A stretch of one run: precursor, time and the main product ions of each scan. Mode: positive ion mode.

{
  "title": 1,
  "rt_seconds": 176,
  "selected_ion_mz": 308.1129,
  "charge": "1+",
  "ms2": [[67.0548,39],[69.0706,30],[84.0814,38],[86.0970,376],[95.0495,13],[111.0442,34],[113.0602,15],[139.0389,61],[151.0390,477],[162.0552,17],[166.0499,12],[178.0496,14],[179.0339,527],[190.0503,11],[194.0449,129],[195.0289,492],[196.0605,477],[206.0456,34],[207.0524,15],[208.0609,97],[222.0762,12],[224.0550,16],[252.0502,991],[262.1074,199],[280.1180,217],[308.1130,999]]
}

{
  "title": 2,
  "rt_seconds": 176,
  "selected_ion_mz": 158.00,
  "ms2": [[60.9874,12],[78.9977,150],[97.0081,521],[102.0919,17],[106.9923,275],[111.0238,13],[121.0078,14],[125.0027,999],[130.0079,10],[130.0654,33],[139.0180,45],[148.0184,26],[158.0028,26]]
}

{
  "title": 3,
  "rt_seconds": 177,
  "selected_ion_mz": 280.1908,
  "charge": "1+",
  "ms2": [[55.0550,28],[69.0705,22],[70.0294,12],[82.0292,14],[97.1016,32],[124.0395,516],[138.0549,150],[152.0704,39],[164.0704,13],[166.0863,104],[192.1017,53],[262.1800,999],[280.1901,13]]
}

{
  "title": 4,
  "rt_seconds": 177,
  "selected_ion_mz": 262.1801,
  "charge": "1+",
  "ms2": [[55.0551,28],[69.0706,23],[70.0294,8],[82.0294,10],[97.1016,32],[124.0395,479],[138.0549,160],[150.0547,13],[152.0707,33],[164.0705,12],[166.0863,90],[178.0861,9],[192.1018,54],[262.1800,999]]
}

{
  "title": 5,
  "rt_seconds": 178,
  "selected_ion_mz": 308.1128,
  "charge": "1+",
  "ms2": [[67.0550,15],[69.0706,35],[84.0813,33],[86.0970,337],[111.0443,34],[113.0596,12],[139.0394,48],[151.0390,469],[162.0548,23],[166.0498,11],[167.0334,11],[178.0495,24],[179.0339,538],[194.0446,98],[195.0288,461],[196.0605,525],[206.0443,36],[207.0529,14],[208.0602,87],[222.0769,14],[224.0552,25],[252.0501,999],[262.1073,187],[280.1180,152],[308.1128,901]]
}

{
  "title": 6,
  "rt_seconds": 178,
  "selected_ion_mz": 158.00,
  "ms2": [[60.9874,12],[78.9977,143],[97.0081,471],[102.0919,11],[106.9923,272],[111.0236,15],[120.0238,10],[121.0076,14],[125.0027,999],[130.0079,15],[130.0651,30],[139.0180,36],[148.0182,29],[158.0031,26]]
}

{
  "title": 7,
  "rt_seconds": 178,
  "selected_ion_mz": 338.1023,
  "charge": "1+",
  "ms2": [[50.9915,11],[84.9200,10],[103.0543,11],[109.0825,12],[130.0652,330],[140.1663,12],[153.0543,24],[158.0600,260],[181.0494,999],[250.0325,12],[297.0844,11],[299.0623,19],[338.1015,109]]
}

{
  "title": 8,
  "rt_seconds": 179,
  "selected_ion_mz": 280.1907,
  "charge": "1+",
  "ms2": [[55.0550,25],[69.0707,18],[97.1017,20],[124.0395,459],[138.0551,131],[149.0234,30],[150.0266,37],[152.0705,29],[166.0862,75],[192.1021,61],[262.1801,999]]
}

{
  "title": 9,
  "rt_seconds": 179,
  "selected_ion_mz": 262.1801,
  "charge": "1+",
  "ms2": [[55.0550,33],[69.0705,33],[82.0291,8],[97.1015,31],[124.0395,456],[130.0202,7],[138.0549,149],[152.0705,28],[164.0711,7],[166.0862,78],[178.0866,11],[192.1021,76],[206.1161,6],[250.7889,6],[262.1800,999]]
}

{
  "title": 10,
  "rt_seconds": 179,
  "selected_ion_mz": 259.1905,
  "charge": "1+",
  "ms2": [[55.0550,124],[65.9572,221],[67.0550,235],[69.0705,185],[79.0549,50],[81.0706,308],[83.0862,126],[85.0654,999],[93.0704,113],[95.0859,405],[97.0653,44],[97.1017,40],[99.0812,50],[105.0704,51],[107.0857,283],[109.1016,538],[111.0808,41],[121.1014,192],[123.0806,159],[123.1172,59],[127.1118,92],[129.0547,116],[135.1167,42],[139.0753,106],[141.0911,300],[147.0656,43],[153.0909,150],[157.0860,99],[161.1320,100],[163.1484,346],[181.1590,218],[187.1493,89],[205.1583,283],[223.1691,669],[241.1794,217],[259.1906,148]]
}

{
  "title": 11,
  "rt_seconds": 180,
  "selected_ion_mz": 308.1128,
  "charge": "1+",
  "ms2": [[69.0705,80],[73.0655,7],[84.0813,21],[86.0970,595],[111.0447,34],[113.0601,6],[138.0550,7],[139.0390,53],[148.0391,9],[151.0390,155],[166.0500,39],[178.0496,6],[179.0338,175],[194.0448,200],[195.0288,533],[196.0605,136],[208.0609,23],[224.0553,19],[252.0502,283],[262.1072,168],[280.1178,360],[290.0832,9],[308.1129,999]]
}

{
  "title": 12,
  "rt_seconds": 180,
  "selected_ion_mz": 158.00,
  "ms2": [[60.9871,14],[78.9977,141],[97.0081,477],[102.0917,12],[106.9923,275],[111.0236,15],[121.0078,10],[125.0027,999],[130.0079,13],[130.0651,24],[139.0178,41],[148.0181,24],[158.0029,28]]
}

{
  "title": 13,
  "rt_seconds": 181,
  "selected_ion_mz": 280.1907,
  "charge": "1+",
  "ms2": [[55.0550,34],[66.0653,65],[69.0705,17],[70.0296,11],[82.0293,12],[86.0969,12],[97.1018,33],[124.0395,505],[138.0550,116],[149.0234,38],[150.0263,50],[152.0706,28],[166.0864,92],[192.1019,50],[262.1801,999],[280.1911,11]]
}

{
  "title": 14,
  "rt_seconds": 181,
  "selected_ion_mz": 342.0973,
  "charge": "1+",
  "ms2": [[79.0549,96],[91.0548,12],[93.0703,22],[103.0546,296],[107.0495,67],[111.0444,32],[120.0810,726],[131.0492,55],[139.0389,48],[166.0498,15],[167.0340,14],[176.0704,13],[190.0500,18],[194.0448,126],[194.0958,15],[195.0288,399],[204.0810,13],[222.0910,17],[235.0630,14],[250.0876,20],[263.0579,15],[268.0964,34],[278.0818,15],[280.0600,24],[281.0680,52],[294.0758,27],[296.0917,902],[314.1022,98],[342.0972,999]]
}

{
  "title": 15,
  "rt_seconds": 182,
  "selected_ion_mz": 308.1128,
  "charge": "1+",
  "ms2": [[67.0550,8],[69.0707,69],[84.0813,15],[86.0971,628],[111.0444,36],[139.0393,63],[140.0470,7],[151.0390,188],[166.0500,41],[179.0338,236],[194.0447,202],[195.0287,527],[196.0606,218],[208.0604,45],[252.0501,442],[262.1071,200],[280.1181,364],[308.1130,999]]
}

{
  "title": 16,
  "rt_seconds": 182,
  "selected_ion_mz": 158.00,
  "ms2": [[60.9872,14],[65.9569,14],[78.9977,132],[97.0081,473],[106.9924,271],[111.0236,13],[120.0239,12],[121.0077,14],[125.0027,999],[130.0081,11],[130.0652,22],[139.0184,37],[148.0186,31],[158.0026,22]]
}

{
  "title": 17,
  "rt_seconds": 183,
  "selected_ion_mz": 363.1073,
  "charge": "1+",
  "ms2": [[67.0894,128],[79.0551,195],[96.8783,28],[107.0495,71],[131.0860,33],[163.0395,29],[181.0494,31],[183.0809,36],[195.0655,36],[211.0750,146],[213.0896,34],[215.0702,122],[223.0759,77],[229.0856,59],[233.0448,154],[233.0804,78],[239.0703,76],[244.9628,32],[257.0807,376],[267.0657,335],[269.0813,69],[275.0915,251],[281.1754,75],[285.0757,746],[295.0605,150],[303.0864,902],[303.1192,61],[313.0707,407],[327.0870,133],[331.0820,162],[345.0971,999],[363.1082,473]]
}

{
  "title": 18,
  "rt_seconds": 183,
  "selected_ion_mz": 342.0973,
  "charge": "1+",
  "ms2": [[65.8930,45],[79.0550,80],[93.0702,11],[95.0495,9],[103.0547,280],[107.0495,60],[111.0446,35],[120.0810,731],[130.0657,11],[131.0493,53],[139.0391,60],[166.0499,11],[167.0340,10],[190.0501,11],[194.0447,107],[195.0289,407],[222.0918,23],[268.0956,39],[278.0809,20],[280.0600,22],[281.0677,51],[294.0755,23],[296.0918,888],[314.1015,80],[342.0974,999]]
}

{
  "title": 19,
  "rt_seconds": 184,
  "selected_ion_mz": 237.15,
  "ms2": [[55.9352,345],[81.0702,31],[92.9570,26],[135.1167,35],[139.0182,126],[150.9147,33],[169.9330,43],[171.8155,33],[183.9123,168],[199.7726,29],[201.9228,146],[203.9384,188],[213.9226,759],[214.0423,30],[219.0656,29],[219.1355,999],[219.9333,37],[227.0801,49],[231.9337,69],[237.1462,711]]
}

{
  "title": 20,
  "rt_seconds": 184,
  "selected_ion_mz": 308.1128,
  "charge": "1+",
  "ms2": [[67.0549,22],[69.0708,11],[84.0815,26],[86.0971,296],[111.0442,11],[113.0602,32],[139.0390,42],[151.0390,395],[162.0547,20],[166.0495,23],[179.0339,454],[190.0494,11],[194.0445,65],[195.0289,362],[196.0605,511],[206.0449,25],[207.0527,23],[208.0605,86],[222.0744,16],[224.0551,22],[252.0502,999],[262.1074,158],[280.1178,163],[308.1129,842]]
}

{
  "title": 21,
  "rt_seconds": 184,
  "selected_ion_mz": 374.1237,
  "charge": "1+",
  "ms2": [[79.0549,68],[103.0547,161],[107.0495,58],[120.0810,466],[131.0493,25],[139.0390,24],[162.0550,10],[190.0491,15],[194.0449,82],[195.0291,242],[268.0969,18],[281.0684,21],[296.0917,537],[296.1247,18],[314.1027,52],[342.0974,999],[356.8524,11]]
}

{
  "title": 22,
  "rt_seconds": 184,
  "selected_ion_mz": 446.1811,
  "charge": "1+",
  "ms2": [[86.0969,142],[91.0582,66],[128.8719,38],[149.1092,37],[169.0182,37],[179.0337,136],[191.0344,94],[194.0453,47],[195.0294,82],[196.0610,205],[219.0288,94],[234.1092,43],[237.0398,208],[252.0513,320],[262.1080,511],[264.9163,39],[280.1186,175],[287.0919,48],[308.1128,999],[315.0863,81],[322.0057,42],[400.1751,387],[446.1808,757]]
}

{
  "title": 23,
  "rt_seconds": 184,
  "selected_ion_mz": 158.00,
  "ms2": [[60.9873,14],[78.9977,155],[97.0081,507],[102.0919,11],[106.9924,289],[111.0238,15],[120.0238,12],[121.0078,13],[125.0028,999],[130.0081,11],[130.0654,18],[139.0182,40],[148.0185,30],[158.0030,23]]
}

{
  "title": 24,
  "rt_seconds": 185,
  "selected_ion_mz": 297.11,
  "ms2": [[54.0351,8],[54.0377,8],[73.0475,145],[91.0581,237],[115.0545,18],[178.0781,54],[192.0951,11],[193.1016,39],[221.0952,9],[223.0278,37],[223.0761,34],[224.0832,8],[225.0429,113],[227.0228,46],[229.0011,31],[237.0904,18],[238.0988,16],[265.0212,17],[265.0876,9],[266.0937,68],[266.9991,380],[267.1017,380],[268.9794,17],[281.0505,156],[283.0301,250],[285.0110,10],[297.1127,999]]
}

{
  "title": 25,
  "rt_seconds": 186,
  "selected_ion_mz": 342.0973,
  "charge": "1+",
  "ms2": [[65.8926,46],[79.0549,91],[91.0546,10],[93.0705,11],[103.0546,253],[107.0496,56],[111.0442,24],[120.0810,618],[131.0492,50],[139.0385,49],[166.0496,21],[176.0710,11],[194.0447,98],[195.0288,347],[222.0911,19],[263.0588,9],[268.0966,26],[278.0812,9],[281.0683,54],[294.0757,11],[296.0917,834],[314.1021,90],[324.0878,9],[342.0972,999]]
}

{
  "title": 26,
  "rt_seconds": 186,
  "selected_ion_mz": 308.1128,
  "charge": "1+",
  "ms2": [[65.0391,12],[65.9448,33],[65.9487,51],[67.0550,12],[69.0704,42],[84.0813,39],[86.0971,372],[95.0493,16],[111.0446,18],[113.0599,17],[139.0392,48],[151.0390,388],[162.0549,11],[166.0500,17],[178.0494,13],[179.0338,459],[190.0495,17],[194.0450,124],[195.0289,469],[196.0604,425],[206.0448,13],[207.0526,15],[208.0605,65],[222.0755,12],[224.0559,18],[252.0502,897],[262.1082,181],[280.1182,237],[280.8254,9],[308.1130,999]]
}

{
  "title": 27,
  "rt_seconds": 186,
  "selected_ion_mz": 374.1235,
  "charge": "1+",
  "ms2": [[79.0551,44],[103.0547,180],[107.0500,22],[120.0809,503],[139.0395,29],[148.8953,19],[194.0451,76],[195.0291,280],[236.7987,19],[248.1214,20],[268.0964,26],[281.0673,33],[296.0915,626],[314.1010,21],[320.1968,18],[342.0974,999],[356.0783,22],[369.2624,19]]
}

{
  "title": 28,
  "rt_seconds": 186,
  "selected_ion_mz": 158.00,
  "ms2": [[60.9874,13],[78.9977,162],[97.0081,513],[102.0916,15],[106.9924,290],[111.0239,16],[121.0078,13],[125.0027,999],[130.0083,15],[130.0653,18],[139.0184,44],[148.0185,32],[158.0029,24]]
}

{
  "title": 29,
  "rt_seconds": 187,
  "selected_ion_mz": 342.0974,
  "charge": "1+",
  "ms2": [[79.0549,80],[93.0704,14],[103.0546,280],[107.0499,66],[111.0442,36],[120.0810,696],[131.0491,44],[139.0388,48],[166.0498,12],[167.0703,13],[176.0708,12],[190.0496,10],[194.0446,126],[195.0288,379],[222.0911,14],[235.0630,10],[250.0852,9],[268.0960,27],[278.0800,10],[280.0606,16],[281.0679,54],[294.0763,27],[296.0917,892],[314.1018,109],[324.0884,13],[342.0972,999]]
}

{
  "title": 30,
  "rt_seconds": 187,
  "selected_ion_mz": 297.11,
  "ms2": [[73.0475,91],[91.0581,126],[105.0336,6],[115.0542,8],[141.0695,6],[161.0600,6],[178.0778,51],[193.1010,28],[195.0791,7],[221.0952,17],[223.0278,10],[223.0756,24],[224.0833,7],[225.0424,61],[227.0220,17],[229.0014,21],[237.0915,29],[238.0982,20],[252.0792,6],[266.0933,58],[266.9992,202],[267.1015,361],[281.0507,108],[283.0305,137],[285.0085,6],[297.1122,999]]
}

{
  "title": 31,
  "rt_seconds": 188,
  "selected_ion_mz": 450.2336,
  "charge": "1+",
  "ms2": [[55.0551,106],[69.0341,15],[73.0292,10],[83.0498,187],[89.0241,13],[99.0446,12],[101.0601,37],[111.0444,169],[113.0599,69],[127.0756,40],[129.0547,21],[137.0596,12],[145.0618,12],[155.0702,733],[173.0808,126],[199.0965,12],[217.1067,137],[345.1534,20],[389.1791,91],[433.2067,999],[450.2328,324]]
}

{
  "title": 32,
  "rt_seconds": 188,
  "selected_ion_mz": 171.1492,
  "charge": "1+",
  "ms2": [[53.9398,27],[55.0551,107],[57.0706,9],[69.0706,43],[71.0498,8],[72.0451,498],[78.9976,10],[83.0862,148],[88.9531,11],[89.0715,612],[93.0532,9],[97.0081,59],[97.1014,13],[111.0809,10],[120.0237,27],[121.9496,14],[126.9554,34],[129.9523,11],[130.0080,29],[135.1172,9],[144.9660,36],[147.9644,12],[148.0188,50],[153.1272,11],[171.1493,999]]
}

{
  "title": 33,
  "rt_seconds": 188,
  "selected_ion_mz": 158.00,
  "ms2": [[60.9874,14],[78.9977,156],[97.0081,484],[102.0917,12],[106.9924,280],[111.0236,12],[120.0238,12],[121.0077,11],[125.0027,999],[130.0085,15],[130.0653,14],[139.0181,44],[148.0184,25],[158.0029,26]]
}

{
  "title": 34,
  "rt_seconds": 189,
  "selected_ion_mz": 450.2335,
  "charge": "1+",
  "ms2": [[55.0551,123],[83.0498,244],[84.1183,19],[99.0448,35],[111.0447,205],[113.0602,45],[127.0758,77],[137.0601,24],[155.0704,748],[173.0813,167],[183.0848,21],[217.1076,107],[240.2966,22],[389.1788,139],[433.2070,999],[450.2339,409]]
}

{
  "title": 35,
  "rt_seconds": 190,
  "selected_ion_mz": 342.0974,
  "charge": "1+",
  "ms2": [[79.0549,104],[93.0700,16],[103.0547,308],[106.1035,15],[107.0493,61],[120.0810,707],[131.0494,33],[139.0390,56],[166.0497,20],[194.0449,130],[195.0290,371],[250.0863,24],[280.0638,13],[281.0687,58],[296.0917,921],[314.1039,104],[342.0974,999]]
}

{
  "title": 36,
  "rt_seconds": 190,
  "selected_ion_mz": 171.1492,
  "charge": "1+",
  "ms2": [[53.9399,23],[55.0551,98],[57.0706,9],[57.9919,6],[66.0035,51],[69.0706,36],[71.0495,9],[72.0451,547],[78.9977,9],[81.0704,7],[83.0862,136],[87.0444,8],[88.9535,9],[89.0715,557],[95.0862,11],[97.0081,58],[97.0651,14],[103.9397,9],[107.0857,9],[111.0810,9],[120.0240,15],[121.9501,13],[125.0963,9],[126.9554,40],[128.9507,12],[129.9539,11],[130.0080,30],[144.9661,32],[147.9656,11],[148.0183,70],[153.1277,15],[157.9977,7],[171.1492,999]]
}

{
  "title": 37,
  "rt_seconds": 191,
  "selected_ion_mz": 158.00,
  "ms2": [[60.9872,13],[78.9977,152],[97.0081,482],[102.0919,13],[106.9924,283],[120.0239,12],[121.0082,12],[125.0028,999],[130.0081,11],[130.0653,21],[139.0183,39],[148.0187,32],[158.0028,27]]
}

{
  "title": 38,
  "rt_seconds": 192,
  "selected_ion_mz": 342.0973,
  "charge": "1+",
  "ms2": [[54.9914,21],[72.0306,19],[79.0547,81],[103.0546,220],[107.0496,35],[120.0810,581],[131.0490,20],[139.0390,23],[166.0493,26],[167.0244,18],[194.0446,102],[195.0286,333],[255.8007,19],[281.0692,37],[296.0916,849],[314.0699,19],[314.1029,101],[324.0897,23],[342.0974,999]]
}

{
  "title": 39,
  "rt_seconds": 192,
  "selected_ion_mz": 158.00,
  "ms2": [[60.9872,14],[78.9977,153],[97.0081,506],[102.0918,13],[106.9923,271],[111.0236,13],[120.0239,11],[121.0079,15],[125.0027,999],[130.0080,13],[130.0649,23],[139.0183,33],[148.0185,29],[158.0028,24]]
}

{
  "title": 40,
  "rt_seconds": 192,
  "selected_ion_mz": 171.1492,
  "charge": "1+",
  "ms2": [[53.9398,13],[55.0551,104],[57.0706,11],[65.8971,62],[69.0707,47],[72.0451,571],[81.0709,9],[83.0495,7],[83.0862,157],[87.0443,8],[87.9445,7],[88.9528,12],[89.0715,582],[93.0581,10],[93.0703,10],[94.0614,9],[97.0079,62],[97.0652,12],[111.0810,13],[120.0239,12],[121.9499,10],[125.0964,11],[126.9556,39],[128.9507,10],[130.0079,34],[144.9657,27],[146.9600,7],[147.9645,27],[148.0185,77],[158.2003,7],[166.1131,7],[171.1492,999]]
}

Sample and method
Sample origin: Epicoccum nigrum
MS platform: Q Exactive Plus
Preparation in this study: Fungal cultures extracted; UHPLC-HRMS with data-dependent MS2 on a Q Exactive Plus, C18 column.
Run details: method: UHPLC-HRMS ddMS2 C18 Q Exactive Plus
Data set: environmental fungi dataset 01
Keywords: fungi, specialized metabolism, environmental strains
